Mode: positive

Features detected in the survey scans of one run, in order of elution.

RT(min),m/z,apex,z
1.02,100.112,1.2e4,-
1.02,88.021,1.1e4,-
1.02,231.907,9.5e3,-
1.02,280.095,5.6e3,-
1.02,77.043,4.6e3,-
1.02,361.867,3.4e3,-
1.02,101.949,3.4e3,-
1.02,216.951,3.1e3,-
1.03,327.057,4.3e3,-
1.03,385.123,3.0e3,-
1.04,318.066,3.5e3,2
1.04,345.030,9.1e3,2
1.04,613.157,7.8e3,1
1.04,279.092,7.1e3,-
1.05,484.116,6.2e3,1
1.06,236.999,3.6e3,-
1.06,257.979,5.9e3,-
1.08,272.936,4.7e3,-
1.08,158.961,7.9e3,-
1.08,126.989,4.1e3,-
1.09,218.974,4.4e3,-
1.09,236.995,4.0e3,-
1.09,220.169,3.0e3,-
1.11,216.086,3.0e3,-
1.14,111.010,4.5e3,-
1.14,167.548,3.8e3,-
1.15,182.985,4.4e3,-
1.15,255.010,3.7e3,-
1.16,257.979,6.8e3,-
1.16,231.907,5.3e3,-
1.17,218.151,1.2e4,1
1.17,274.965,2.9e3,-
1.18,185.559,3.7e3,-
1.18,325.916,3.0e3,-
1.18,307.906,3.6e3,-
1.19,218.977,4.9e3,-
1.19,236.995,3.9e3,-
1.20,185.115,6.1e3,-
1.20,357.083,3.3e3,-
1.22,255.945,9.3e3,-
1.22,272.933,5.3e3,-
1.22,239.966,4.2e3,-
1.22,146.975,3.4e3,-
1.23,274.968,3.3e3,-
1.24,290.086,2.4e4,1
1.25,218.974,4.4e3,-
1.26,130.016,3.8e3,-
1.26,279.910,3.4e3,-
1.27,231.907,5.2e3,-
1.27,348.069,2.8e3,-
1.28,218.977,4.7e3,-
1.28,216.086,3.0e3,-
1.28,257.975,6.6e3,-
1.28,289.927,4.0e3,-
1.29,272.933,5.5e3,-
1.29,185.023,6.3e3,-
1.29,195.959,4.3e3,-
1.29,145.000,3.5e3,-
1.29,159.064,3.0e3,-
1.30,241.979,3.6e3,-
1.30,357.082,3.5e3,-
1.31,215.092,7.4e3,-
1.32,177.952,8.9e3,-
1.33,137.969,3.6e3,-
1.34,218.974,4.8e3,-
1.34,216.086,2.9e3,-
1.35,257.979,7.0e3,-
1.36,185.023,6.2e3,-
1.37,255.945,9.8e3,-
1.37,220.166,3.5e3,-
1.38,218.977,4.2e3,-
1.39,185.113,5.9e3,-
1.39,236.995,3.9e3,-
1.40,129.979,4.2e3,-
1.41,195.960,4.2e3,-
1.41,261.898,3.0e3,-
1.42,272.936,5.2e3,-
1.42,274.965,3.3e3,-
1.42,301.077,2.9e3,-
1.42,139.986,5.2e3,-
1.44,257.979,6.3e3,1
1.47,257.975,6.9e3,-
1.47,229.152,6.4e3,-
1.47,306.080,6.0e3,-
1.47,144.999,3.0e3,-
1.48,152.056,1.6e4,-
1.48,284.099,3.7e3,-
1.48,559.150,1.6e4,1
1.48,353.040,1.2e4,-
1.48,218.977,4.3e3,-
1.49,159.027,1.1e4,-
1.49,220.999,9.3e3,-
1.49,193.003,2.9e3,-
1.49,371.050,4.4e3,-
1.49,119.036,3.7e3,-
1.52,88.952,2.0e4,-
1.52,77.039,1.6e4,-
1.52,198.941,1.5e4,-
1.52,318.880,1.3e4,-
1.52,350.837,9.8e3,-
1.52,220.875,9.6e3,-
1.52,100.112,9.4e3,-
1.52,163.025,9.1e3,-
1.52,280.095,8.5e3,-
1.52,256.954,4.2e3,-
1.52,428.001,3.8e3,-
1.52,361.867,3.0e3,-
1.53,185.023,7.0e3,-
1.53,241.979,4.0e3,-
1.53,272.933,4.9e3,-
1.54,255.942,9.1e3,-
1.55,218.151,1.3e4,1
1.55,220.166,3.7e3,-
1.55,255.010,3.2e3,-
1.56,257.979,7.2e3,-
1.56,231.907,5.2e3,-
1.56,218.974,4.5e3,-
1.56,279.910,3.4e3,-
1.57,195.960,4.6e3,-
1.57,216.086,3.3e3,-
1.58,185.115,6.9e3,-
1.58,236.999,3.8e3,-
1.58,261.898,3.1e3,-
1.58,169.048,3.0e3,-
1.61,236.995,3.4e3,-
1.61,145.004,3.3e3,-
1.63,137.970,3.7e3,-
1.63,218.977,4.4e3,-
1.64,272.933,5.0e3,-
1.65,255.006,3.3e3,-
1.66,241.979,3.5e3,-
1.68,357.076,3.5e3,-
1.69,130.015,3.7e3,-
1.70,274.965,3.6e3,-
1.71,220.169,3.7e3,-
1.71,236.999,3.9e3,-
1.71,325.915,3.4e3,-
1.72,128.019,2.2e4,-
1.72,257.975,7.7e3,-
1.72,273.955,1.4e4,-
1.73,231.910,5.0e3,-
1.73,308.955,3.0e3,-
1.74,290.945,1.0e4,-
1.74,145.001,3.8e3,-
1.74,220.166,3.3e3,-
1.74,203.034,1.0e4,-
1.74,162.007,4.7e3,-
1.75,79.018,7.6e3,-
1.75,274.968,3.3e3,-
1.75,257.979,7.7e3,-
1.76,118.122,9.8e3,-
1.76,220.023,7.3e3,-
1.76,187.056,6.4e3,1
1.77,134.117,1.2e4,1
1.77,293.072,5.9e3,-
1.77,291.050,5.0e3,-
1.78,137.046,7.8e3,-
1.78,275.073,6.2e3,-
1.81,239.966,4.3e3,-
1.81,160.986,1.5e4,-
1.84,257.975,7.1e3,-
1.84,262.163,6.4e3,-
1.84,231.907,5.4e3,-
1.85,299.153,1.5e4,1
1.85,272.933,5.4e3,-
1.85,673.947,3.8e3,1
1.86,223.105,4.3e3,-
1.86,456.167,3.5e3,-
1.86,255.945,9.9e3,-
1.87,434.185,1.0e4,-
1.87,167.012,1.2e4,-
1.87,346.034,7.3e3,2
1.87,327.060,5.9e3,2
1.87,542.067,5.1e3,1
1.87,124.086,4.2e3,-
1.87,358.208,3.4e3,3
1.87,630.081,3.3e3,-
1.88,355.035,6.0e3,2
1.88,302.174,3.0e3,-
1.88,153.040,9.9e3,-
1.88,354.030,6.1e3,-
1.88,247.167,4.7e3,-
1.88,307.063,3.2e3,-
1.89,669.105,3.2e3,-
1.89,347.379,1.8e4,-
1.89,356.383,1.8e4,-
1.89,698.725,9.2e3,1
1.89,360.967,9.1e3,1
1.89,367.890,5.1e3,-
1.89,479.581,4.3e3,-
1.89,348.393,4.0e3,2
1.89,324.171,3.1e3,2
1.89,398.362,3.1e3,-
1.90,658.740,8.9e3,1
1.90,254.161,4.7e3,-
1.90,674.713,3.8e3,-
1.90,398.357,3.0e3,-
1.90,779.853,1.1e4,1
1.90,652.735,4.8e3,-
1.90,637.760,3.1e3,-
